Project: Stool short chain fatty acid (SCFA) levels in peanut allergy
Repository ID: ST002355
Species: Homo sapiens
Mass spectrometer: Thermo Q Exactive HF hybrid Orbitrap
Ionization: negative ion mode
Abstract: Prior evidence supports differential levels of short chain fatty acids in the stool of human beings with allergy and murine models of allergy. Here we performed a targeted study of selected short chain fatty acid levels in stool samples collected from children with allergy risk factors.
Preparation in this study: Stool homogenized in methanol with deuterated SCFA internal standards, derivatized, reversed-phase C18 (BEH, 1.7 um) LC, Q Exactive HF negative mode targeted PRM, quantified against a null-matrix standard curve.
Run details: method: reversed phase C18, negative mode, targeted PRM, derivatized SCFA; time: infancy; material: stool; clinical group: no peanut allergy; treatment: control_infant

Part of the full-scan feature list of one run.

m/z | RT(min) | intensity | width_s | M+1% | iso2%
207.9844 | 8.87 | 7.2e3 | 12 | - | -
323.9099 | 8.87 | 5.2e3 | 2 | - | -
235.9907 | 8.88 | 1.8e4 | 13 | - | -
207.0049 | 8.88 | 7.6e3 | 17 | - | -
312.9734 | 8.88 | 7.9e3 | 8 | - | -
221.8425 | 8.88 | 5.3e3 | 3 | - | -
175.9682 | 8.89 | 7.8e3 | 52 | - | -
295.0216 | 8.89 | 5.4e3 | 2 | - | -
301.0321 | 8.89 | 6.8e3 | 7 | - | -
369.0196 | 8.89 | 6.5e3 | 5 | - | -
182.9769 | 8.89 | 6.2e3 | 2 | - | -
403.8792 | 8.89 | 5.8e3 | 6 | - | -
187.0067 | 8.89 | 5.3e3 | 3 | - | -
294.0106 | 8.89 | 1.1e4 | 24 | - | -
333.0386 | 8.89 | 8.7e3 | 31 | - | -
469.2275 | 8.89 | 6.6e3 | 3 | - | -
286.9127 | 8.89 | 6.0e3 | 5 | - | -
375.0293 | 8.89 | 5.5e3 | 2 | - | -
317.0435 | 8.89 | 5.3e3 | 2 | - | -
477.0389 | 8.89 | 5.1e3 | 3 | - | -
433.8722 | 8.90 | 5.4e3 | 2 | - | -
189.8703 | 8.90 | 5.4e3 | 5 | - | -
207.0249 | 8.90 | 5.4e3 | 6 | - | -
170.9868 | 8.91 | 1.4e4 | 3 | - | -
154.8978 | 8.91 | 6.9e3 | 2 | - | -
325.9016 | 8.91 | 6.6e3 | 6 | - | -
311.0168 | 8.91 | 6.4e3 | 14 | - | -
307.8755 | 8.91 | 5.7e3 | 6 | - | -
424.8191 | 8.91 | 5.3e3 | 3 | - | -
235.0037 | 8.91 | 5.2e3 | 4 | - | -
403.2498 | 8.92 | 1.0e4 | 3 | - | -
395.0355 | 8.92 | 8.0e3 | 56 | - | -
471.2372 | 8.92 | 7.2e3 | 2 | - | -
439.2266 | 8.92 | 6.1e3 | 1 | - | -
356.0239 | 8.92 | 5.4e3 | 1 | - | -
329.0073 | 8.92 | 7.6e3 | 14 | - | -
251.8224 | 8.92 | 6.7e3 | 3 | - | -
222.9111 | 8.92 | 6.5e3 | 27 | - | -
327.9926 | 8.92 | 6.5e3 | 4 | - | -
379.0407 | 8.92 | 5.9e3 | 9 | - | -
